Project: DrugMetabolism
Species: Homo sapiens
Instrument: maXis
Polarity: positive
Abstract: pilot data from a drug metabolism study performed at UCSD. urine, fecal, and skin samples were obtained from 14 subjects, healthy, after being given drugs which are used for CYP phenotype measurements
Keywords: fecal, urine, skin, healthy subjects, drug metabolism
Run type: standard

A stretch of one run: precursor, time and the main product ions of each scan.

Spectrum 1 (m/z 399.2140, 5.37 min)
Major [>25%]: [399.215]
Minor [<25%]: [80.948; 100.073; 182.896; 193.058; 197.248; 240.857; 253.104; 258.830; 268.799; 272.164; 312.294; 359.334; 367.996]

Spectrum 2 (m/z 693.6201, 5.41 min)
Major [>25%]: [693.615]
Minor [<25%]: [294.174; 319.113; 331.297; 358.860; 439.321; 574.062; 601.013; 616.585; 675.616; 676.622; 677.607; 691.438; 691.496]

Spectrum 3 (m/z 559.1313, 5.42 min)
Major [>25%]: [559.129]
Minor [<25%]: [184.893; 223.068; 225.057; 237.109; 256.268; 318.941; 357.091; 360.213; 372.099; 375.107; 495.704; 501.984; 507.295]

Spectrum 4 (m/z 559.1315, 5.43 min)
Major [>25%]: [559.133]
Minor [<25%]: [223.066; 227.036; 269.016; 282.047; 286.010; 315.108; 335.255; 338.235; 355.067; 357.071; 359.066; 375.095; 520.269]

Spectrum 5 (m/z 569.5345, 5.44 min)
Major [>25%]: [569.533]
Minor [<25%]: [138.910; 226.954; 284.287; 302.305; 311.319; 317.251; 327.344; 329.169; 401.064; 535.033; 551.534; 552.532; 567.567]

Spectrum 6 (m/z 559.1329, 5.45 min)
Major [>25%]: [559.127]
Minor [<25%]: [133.085; 195.109; 215.905; 223.062; 285.014; 372.158; 373.098; 401.051; 501.202; 534.203; 539.158; 539.400; 556.401]

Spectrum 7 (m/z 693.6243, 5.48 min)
Major [>25%]: [187.003; 281.998; 338.790; 382.738; 400.730; 400.827; 417.339; 430.683; 439.328; 440.316; 477.054; 543.374; 675.606; 678.591]

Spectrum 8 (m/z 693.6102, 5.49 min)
Major [>25%]: [693.614]
Minor [<25%]: [132.990; 242.848; 365.306; 365.799; 371.812; 452.917; 494.020; 539.006; 545.916; 645.549; 675.624; 677.596; 690.308]

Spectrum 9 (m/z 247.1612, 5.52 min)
Major [>25%]: [124.086]
Minor [<25%]: [107.061; 107.970; 163.960; 189.108; 205.092; 206.146; 212.145; 221.150; 224.011]

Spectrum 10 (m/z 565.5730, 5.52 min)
Major [>25%]: [281.295; 282.281; 299.305; 310.312; 565.567]
Minor [<25%]: [121.102; 242.849; 327.337; 329.337; 358.786; 362.799; 392.980; 425.729; 535.229]

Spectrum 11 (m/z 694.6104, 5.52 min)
Major [>25%]: [216.918; 278.980; 304.987; 312.306; 370.951; 376.049; 407.341; 439.322; 519.284; 675.598; 676.604; 677.573; 679.631; 692.681]

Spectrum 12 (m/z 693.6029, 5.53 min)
Major [>25%]: [213.009; 313.304; 338.190; 340.947; 365.003; 379.812; 439.309; 465.113; 658.431; 675.601; 676.617; 677.618; 679.618; 691.457]

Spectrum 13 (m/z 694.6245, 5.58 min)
Major [>25%]: [675.603; 694.618]
Minor [<25%]: [177.091; 239.246; 332.859; 339.188; 372.991; 604.090; 654.986; 675.542; 676.603; 677.610; 678.618; 692.287]

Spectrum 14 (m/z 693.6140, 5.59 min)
Major [>25%]: [693.616]
Minor [<25%]: [107.961; 283.883; 323.231; 375.263; 382.309; 434.736; 513.339; 550.299; 634.149; 675.602; 676.615; 678.592; 679.598]

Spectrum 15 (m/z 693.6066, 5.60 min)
Major [>25%]: [693.612]
Minor [<25%]: [168.042; 269.036; 312.919; 378.771; 380.273; 528.087; 556.092; 622.416; 675.604; 676.593; 677.585; 678.591; 679.593]

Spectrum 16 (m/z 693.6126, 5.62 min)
Major [>25%]: [693.616]
Minor [<25%]: [137.059; 168.998; 185.881; 315.942; 330.241; 365.258; 439.315; 654.961; 675.614; 676.607; 676.655; 677.394; 677.590]

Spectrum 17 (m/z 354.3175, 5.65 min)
Major [>25%]: [313.294; 331.306; 354.320]
Minor [<25%]: [79.020; 93.035; 103.057; 113.078; 117.073; 167.133; 296.285; 315.302; 332.311; 333.309; 349.317]

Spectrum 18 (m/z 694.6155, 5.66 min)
Major [>25%]: [675.605; 694.623]
Minor [<25%]: [155.015; 206.889; 251.130; 303.205; 329.293; 361.026; 366.782; 383.324; 439.317; 526.909; 676.610; 677.584]

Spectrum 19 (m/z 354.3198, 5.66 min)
Major [>25%]: [117.074; 147.082; 295.280; 313.292; 331.304; 332.302; 354.320]
Minor [<25%]: [77.004; 113.078; 131.087; 143.129; 149.104; 157.106; 349.316]

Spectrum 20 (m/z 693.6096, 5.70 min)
Major [>25%]: [693.615]
Minor [<25%]: [239.136; 267.276; 313.291; 336.796; 344.189; 467.809; 492.316; 521.008; 675.605; 676.603; 677.571; 677.600; 691.515]

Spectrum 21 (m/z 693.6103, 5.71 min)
Major [>25%]: [693.614]
Minor [<25%]: [80.947; 131.088; 311.296; 331.842; 363.152; 375.208; 439.312; 510.823; 525.417; 569.008; 675.598; 677.598; 691.431]

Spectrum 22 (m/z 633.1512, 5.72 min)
Major [>25%]: [633.146]
Minor [<25%]: [149.049; 169.051; 268.835; 328.974; 343.010; 355.075; 356.070; 357.076; 372.103; 373.097; 445.137; 447.120; 630.558]

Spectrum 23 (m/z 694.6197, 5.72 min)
Major [>25%]: [676.609; 694.614]
Minor [<25%]: [136.048; 331.302; 352.916; 422.813; 439.273; 524.912; 525.916; 633.148; 636.157; 675.602; 677.580; 692.437]

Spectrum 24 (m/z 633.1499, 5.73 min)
Major [>25%]: [633.150]
Minor [<25%]: [223.065; 225.065; 298.083; 299.063; 355.068; 356.070; 357.067; 371.103; 372.100; 373.102; 375.091; 447.114; 448.115]

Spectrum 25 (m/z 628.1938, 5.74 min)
Major [>25%]: [223.065; 266.999; 285.010; 355.071; 356.071; 371.100; 372.105]
Minor [<25%]: [224.064; 225.046; 299.059; 359.033; 373.097; 429.086; 445.120]

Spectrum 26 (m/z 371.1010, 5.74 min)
Major [>25%]: [285.010; 355.070]
Minor [<25%]: [104.066; 138.040; 138.913; 242.903; 251.985; 267.008; 268.981; 284.927; 287.016; 299.065; 300.056; 312.165]

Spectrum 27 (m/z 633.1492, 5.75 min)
Major [>25%]: [633.148]
Minor [<25%]: [102.949; 281.056; 287.016; 299.063; 355.075; 357.065; 357.166; 371.107; 373.101; 375.097; 447.128; 449.143; 631.396]

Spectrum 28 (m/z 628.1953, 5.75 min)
Major [>25%]: [223.063; 355.070; 371.103; 372.101]
Minor [<25%]: [225.047; 227.042; 266.997; 281.053; 356.072; 357.069; 359.031; 373.082; 429.092; 445.114]

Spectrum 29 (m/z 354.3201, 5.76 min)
Major [>25%]: [313.290; 331.304; 332.304; 354.322]
Minor [<25%]: [80.024; 85.101; 89.041; 113.079; 114.080; 117.073; 131.088; 156.037; 295.287; 349.318]

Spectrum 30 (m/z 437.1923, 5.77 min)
Major [>25%]: [437.193]
Minor [<25%]: [80.949; 163.076; 246.739; 258.162; 269.089; 269.108; 270.962; 321.132; 328.782; 350.778; 435.195; 435.272; 435.300]

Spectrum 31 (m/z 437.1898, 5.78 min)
Major [>25%]: [437.195]
Minor [<25%]: [90.974; 126.015; 182.981; 197.006; 265.170; 293.132; 303.121; 319.303; 381.335; 394.120; 397.012; 399.784; 435.267]

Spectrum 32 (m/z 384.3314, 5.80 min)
Major [>25%]: [384.331]
Minor [<25%]: [117.070; 191.183; 195.942; 207.199; 244.077; 267.152; 315.181; 338.345; 339.347; 345.269; 359.206; 359.348; 382.335]

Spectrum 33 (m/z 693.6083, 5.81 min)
Major [>25%]: [176.027; 439.319; 525.916; 566.132; 675.596; 676.605; 677.558; 682.060; 691.390]
Minor [<25%]: [107.967; 358.153; 393.154; 691.521; 691.601]

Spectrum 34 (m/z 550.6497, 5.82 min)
Major [>25%]: [89.064; 195.104; 280.266; 298.347; 299.351; 335.072; 381.298; 487.406; 491.407; 497.237; 534.390; 547.292; 547.348; 548.408]

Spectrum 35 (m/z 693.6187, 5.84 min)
Major [>25%]: [693.612]
Minor [<25%]: [165.089; 176.156; 228.007; 300.809; 312.296; 339.325; 440.325; 525.417; 567.071; 601.239; 675.599; 676.588; 677.600]

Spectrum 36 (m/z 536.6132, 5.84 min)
Major [>25%]: [80.946; 536.613]
Minor [<25%]: [95.088; 199.095; 208.895; 256.270; 261.943; 283.277; 300.309; 301.311; 471.801; 505.105; 533.328; 533.385]

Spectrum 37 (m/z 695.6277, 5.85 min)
Major [>25%]: [693.614; 695.618]
Minor [<25%]: [153.058; 162.911; 248.981; 342.780; 439.316; 465.433; 544.668; 577.067; 675.613; 676.612; 677.586; 678.594]

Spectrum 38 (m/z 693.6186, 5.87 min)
Major [>25%]: [693.618]
Minor [<25%]: [170.119; 231.157; 259.172; 311.282; 406.142; 439.313; 527.046; 565.146; 657.581; 675.596; 676.549; 676.599; 677.594]

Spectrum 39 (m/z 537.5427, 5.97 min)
Major [>25%]: [282.278; 537.538]
Minor [<25%]: [80.948; 196.861; 201.860; 256.263; 274.053; 281.292; 299.310; 363.785; 377.917; 381.802; 479.100; 489.814]

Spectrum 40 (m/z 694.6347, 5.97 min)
Major [>25%]: [354.057; 410.909; 675.603]
Minor [<25%]: [80.946; 140.068; 198.879; 258.190; 271.115; 311.291; 324.737; 370.130; 600.705; 621.687; 676.607]

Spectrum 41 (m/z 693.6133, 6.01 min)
Major [>25%]: [693.613]
Minor [<25%]: [214.933; 258.827; 267.898; 274.868; 313.045; 316.070; 406.888; 440.322; 569.747; 572.707; 658.248; 675.609; 676.619]

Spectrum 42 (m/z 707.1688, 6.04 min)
Major [>25%]: [707.169]
Minor [<25%]: [136.053; 223.073; 268.990; 279.123; 285.008; 299.061; 356.065; 357.068; 359.035; 411.136; 431.082; 599.790; 644.009]

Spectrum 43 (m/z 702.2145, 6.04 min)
Major [>25%]: [223.069; 224.068; 281.048; 297.084; 355.072; 356.074; 359.028; 371.103; 372.099; 373.104; 429.087; 445.120]
Minor [<25%]: [225.043; 282.053]

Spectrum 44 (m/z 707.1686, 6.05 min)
Major [>25%]: [707.168]
Minor [<25%]: [184.888; 298.082; 299.063; 299.087; 301.064; 355.076; 357.066; 371.103; 372.107; 373.103; 374.106; 431.094; 447.123]

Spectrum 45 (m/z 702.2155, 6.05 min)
Major [>25%]: [223.063; 297.087; 299.059; 355.072; 356.068; 371.102; 372.111; 429.091; 445.130]
Minor [<25%]: [225.041; 267.002; 373.103; 430.098; 447.125]

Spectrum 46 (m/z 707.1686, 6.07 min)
Major [>25%]: [707.169]
Minor [<25%]: [223.066; 224.064; 355.067; 356.075; 357.069; 358.071; 372.100; 373.099; 430.100; 445.124; 447.115; 520.148; 644.005]

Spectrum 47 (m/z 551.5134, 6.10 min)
Major [>25%]: [82.943; 177.160; 296.257; 299.310; 440.658; 551.516]
Minor [<25%]: [129.964; 140.063; 165.928; 216.116; 231.100; 242.047; 283.269; 535.512]

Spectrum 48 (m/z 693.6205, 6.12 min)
Major [>25%]: [693.611]
Minor [<25%]: [80.949; 85.063; 136.047; 190.899; 226.898; 461.694; 512.019; 555.256; 578.496; 613.555; 621.844; 675.615; 676.608]

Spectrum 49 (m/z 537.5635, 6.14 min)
Major [>25%]: [281.296; 282.280; 283.284; 299.307]
Minor [<25%]: [80.950; 281.232; 284.287; 300.310; 489.811]

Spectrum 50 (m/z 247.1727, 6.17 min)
Major [>25%]: [124.087]
Minor [<25%]: [80.946; 106.084; 107.968; 125.026; 125.092; 126.122; 149.126; 165.118; 189.111; 206.139; 207.123; 247.176]

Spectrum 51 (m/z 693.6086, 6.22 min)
Major [>25%]: [675.605; 693.613]
Minor [<25%]: [106.062; 206.892; 265.949; 323.126; 338.921; 380.868; 462.960; 522.808; 632.329; 676.598; 677.594; 690.515]

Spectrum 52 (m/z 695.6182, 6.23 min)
Major [>25%]: [693.614]
Minor [<25%]: [240.897; 314.004; 338.777; 405.954; 439.320; 519.237; 528.970; 580.937; 604.671; 675.596; 676.603; 677.574; 695.620]

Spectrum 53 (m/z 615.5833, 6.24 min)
Major [>25%]: [615.587]
Minor [<25%]: [87.046; 133.974; 148.982; 196.871; 287.999; 312.762; 371.814; 416.025; 423.382; 483.007; 531.856; 545.191; 612.556]

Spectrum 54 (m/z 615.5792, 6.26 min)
Major [>25%]: [615.586]
Minor [<25%]: [135.002; 140.907; 156.952; 170.965; 203.034; 221.003; 278.253; 360.008; 409.018; 445.034; 519.009; 550.794; 613.671]

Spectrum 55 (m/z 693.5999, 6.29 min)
Major [>25%]: [198.864; 675.603; 676.609; 677.596]
Minor [<25%]: [80.947; 216.099; 232.084; 336.926; 386.991; 410.067; 527.988; 562.630; 651.454; 655.980]

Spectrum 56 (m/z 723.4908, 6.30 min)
Major [>25%]: [663.454; 685.438; 686.445]
Minor [<25%]: [198.865; 326.876; 336.759; 425.718; 495.276; 495.997; 551.323; 607.395; 608.406; 664.467; 687.441]

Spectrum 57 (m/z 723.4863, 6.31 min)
Major [>25%]: [663.454; 685.434; 686.436]
Minor [<25%]: [333.815; 439.204; 441.205; 495.261; 551.323; 552.331; 607.401; 608.390; 664.455; 665.469; 687.439]

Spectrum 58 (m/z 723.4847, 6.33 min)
Major [>25%]: [685.435; 686.440]
Minor [<25%]: [383.140; 494.155; 495.263; 551.327; 552.328; 607.389; 608.397; 663.459; 664.459; 665.469; 687.449; 721.510]

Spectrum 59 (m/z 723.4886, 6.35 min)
Major [>25%]: [663.452; 685.435; 686.439]
Minor [<25%]: [439.206; 495.268; 551.330; 552.326; 553.334; 607.392; 608.398; 664.457; 666.473; 687.441; 703.434]

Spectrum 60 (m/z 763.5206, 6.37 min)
Major [>25%]: [101.071]
Minor [<25%]: [80.948; 87.997; 200.009; 238.862; 301.816; 361.242; 413.704; 460.699; 529.360; 557.461; 607.375; 627.751; 742.706]

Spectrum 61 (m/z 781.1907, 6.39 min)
Major [>25%]: [781.187]
Minor [<25%]: [116.105; 117.960; 124.082; 200.854; 254.828; 256.820; 342.913; 371.089; 374.103; 473.034; 561.665; 663.470; 776.332]

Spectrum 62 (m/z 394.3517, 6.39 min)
Major [>25%]: [394.348]
Minor [<25%]: [90.974; 140.902; 145.004; 167.063; 206.893; 242.845; 279.087; 314.760; 314.946; 327.344; 337.170; 359.295; 379.312]

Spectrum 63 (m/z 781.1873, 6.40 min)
Major [>25%]: [781.185]
Minor [<25%]: [225.062; 297.088; 299.065; 341.020; 355.070; 356.067; 357.064; 371.103; 372.103; 373.099; 375.088; 430.087; 504.117]

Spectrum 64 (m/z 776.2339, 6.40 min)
Major [>25%]: [299.064; 355.071; 356.070; 371.100; 372.101; 445.125]
Minor [<25%]: [223.064; 281.052; 297.083; 357.070; 359.031; 429.087; 503.112; 504.115]

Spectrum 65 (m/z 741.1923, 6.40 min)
Major [>25%]: [239.093; 281.048; 299.063; 300.064; 355.070; 359.032; 415.038; 429.090; 430.087; 503.115]
Minor [<25%]: [147.065; 221.084; 225.042; 341.015]

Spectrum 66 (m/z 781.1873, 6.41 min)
Major [>25%]: [781.188]
Minor [<25%]: [223.066; 298.088; 300.065; 341.019; 355.069; 356.072; 357.067; 371.102; 372.100; 373.102; 431.082; 445.122; 446.123]

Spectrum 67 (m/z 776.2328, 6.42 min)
Major [>25%]: [223.064; 299.062; 355.070; 356.070; 359.030; 371.104; 372.102; 429.088; 445.120; 503.107]
Minor [<25%]: [297.086; 373.100; 430.089; 446.121]

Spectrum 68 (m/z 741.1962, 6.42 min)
Major [>25%]: [239.093; 281.050; 299.065; 300.064; 359.029; 415.040; 429.086; 503.115; 505.112]
Minor [<25%]: [149.046; 221.084; 341.016; 504.110; 685.435]

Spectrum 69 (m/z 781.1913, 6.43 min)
Major [>25%]: [781.187]
Minor [<25%]: [224.072; 285.012; 299.060; 355.071; 356.080; 362.030; 371.098; 372.113; 373.102; 429.093; 431.091; 447.123; 641.273]

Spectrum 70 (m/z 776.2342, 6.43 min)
Major [>25%]: [223.064; 225.046; 299.060; 341.018; 355.072; 356.075; 359.033; 371.105; 372.099; 429.090; 445.121; 503.103]
Minor [<25%]: [297.081; 298.104]

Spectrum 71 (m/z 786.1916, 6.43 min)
Major [>25%]: [782.194; 783.184; 784.192]
Minor [<25%]: [124.087; 125.085; 198.863; 222.985; 284.909; 347.330; 617.092; 665.454; 669.880; 744.948; 786.185]

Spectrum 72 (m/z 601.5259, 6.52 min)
Major [>25%]: [601.527]
Minor [<25%]: [136.049; 195.075; 263.122; 267.095; 323.130; 393.727; 394.832; 398.833; 470.012; 498.417; 557.465; 577.896; 599.012]

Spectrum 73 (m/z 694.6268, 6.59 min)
Major [>25%]: [694.617]
Minor [<25%]: [107.963; 121.061; 190.904; 281.847; 301.859; 303.322; 335.962; 519.425; 541.235; 577.440; 649.483; 675.594; 676.609]

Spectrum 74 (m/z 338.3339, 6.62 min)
Major [>25%]: [80.947; 82.943; 89.970; 100.073; 115.121; 128.105; 170.152; 175.141; 184.894; 198.862; 211.220; 319.227; 320.301; 336.192]

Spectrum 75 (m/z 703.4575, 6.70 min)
Major [>25%]: [703.449]
Minor [<25%]: [135.117; 145.909; 165.925; 191.064; 192.034; 236.976; 298.083; 300.808; 447.133; 637.875; 644.003; 665.399; 701.396]

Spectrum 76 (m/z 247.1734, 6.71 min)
Major [>25%]: [124.086]
Minor [<25%]: [80.947; 125.091; 129.940; 148.082; 160.990; 163.937; 164.047; 165.110; 168.987; 182.971; 189.043; 241.986]

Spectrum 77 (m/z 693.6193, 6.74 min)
Major [>25%]: [693.613]
Minor [<25%]: [252.960; 278.806; 304.080; 353.265; 370.059; 439.330; 448.323; 464.716; 635.150; 649.111; 675.604; 676.598; 677.577]

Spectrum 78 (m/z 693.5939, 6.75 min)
Major [>25%]: [129.985; 190.905; 191.909; 225.880; 235.851; 258.892; 381.298; 629.113; 631.926; 635.433; 648.456; 675.607; 677.601; 678.539]

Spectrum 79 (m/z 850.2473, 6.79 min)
Major [>25%]: [223.063; 266.997; 268.987; 281.048; 285.008; 341.018; 355.071; 356.085; 359.024; 371.104; 372.103; 373.089; 429.089; 445.120]

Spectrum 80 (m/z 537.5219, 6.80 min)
Major [>25%]: [124.087; 225.974; 282.281; 300.104; 300.303; 309.049; 318.791; 365.183; 366.798; 381.796; 381.817; 400.973; 416.803; 421.244]

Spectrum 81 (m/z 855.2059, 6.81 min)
Major [>25%]: [855.207]
Minor [<25%]: [223.066; 281.050; 282.057; 299.061; 355.073; 356.072; 357.070; 371.101; 372.100; 373.096; 429.091; 445.117; 446.115]

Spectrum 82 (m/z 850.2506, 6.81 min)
Major [>25%]: [281.050; 299.064; 355.071; 356.071; 357.067; 371.104; 372.103; 429.086; 445.126]
Minor [<25%]: [223.063; 285.013; 297.078; 359.028; 446.125]

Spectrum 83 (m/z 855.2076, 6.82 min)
Major [>25%]: [855.205]
Minor [<25%]: [285.008; 299.062; 355.071; 356.068; 357.067; 371.101; 372.099; 373.103; 374.100; 430.097; 445.120; 446.120; 447.119]

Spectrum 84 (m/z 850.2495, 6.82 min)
Major [>25%]: [223.068; 266.998; 281.050; 299.065; 355.073; 356.073; 357.071; 359.029; 371.104; 372.104; 429.089; 503.101]
Minor [<25%]: [268.001; 445.113]

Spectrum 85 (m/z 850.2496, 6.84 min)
Major [>25%]: [297.077; 299.066; 355.069; 356.069; 357.076; 371.098; 429.087; 445.124; 519.138]
Minor [<25%]: [196.994; 298.085; 304.983; 359.033; 373.091]

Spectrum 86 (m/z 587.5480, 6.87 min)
Major [>25%]: [587.555]
Minor [<25%]: [80.947; 141.090; 198.864; 207.103; 212.010; 222.977; 361.310; 400.980; 404.013; 585.337; 585.496; 585.531; 585.738]

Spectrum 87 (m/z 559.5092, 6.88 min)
Major [>25%]: [80.947; 111.081; 200.862; 233.897; 255.059; 286.783; 303.001; 327.990; 341.092; 498.404; 499.017; 516.907; 556.589; 557.466]

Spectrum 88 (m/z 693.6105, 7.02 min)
Major [>25%]: [693.617]
Minor [<25%]: [80.946; 196.865; 314.965; 367.870; 395.818; 561.462; 635.300; 666.949; 675.603; 676.590; 677.596; 678.599; 690.578]

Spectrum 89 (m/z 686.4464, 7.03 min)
Major [>25%]: [157.998; 174.999; 176.947; 196.868; 198.857; 217.110; 277.111; 307.840; 367.232; 372.739; 473.856; 509.310; 624.975; 645.998]

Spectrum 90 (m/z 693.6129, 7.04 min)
Major [>25%]: [693.611]
Minor [<25%]: [90.977; 96.922; 107.968; 181.082; 254.115; 423.317; 436.997; 439.327; 440.327; 460.780; 675.626; 677.589; 691.602]

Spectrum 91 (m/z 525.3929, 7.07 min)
Major [>25%]: [522.595; 525.390]
Minor [<25%]: [79.054; 165.997; 190.909; 216.919; 217.929; 352.998; 395.216; 439.323; 484.992; 507.408; 509.517; 523.596]
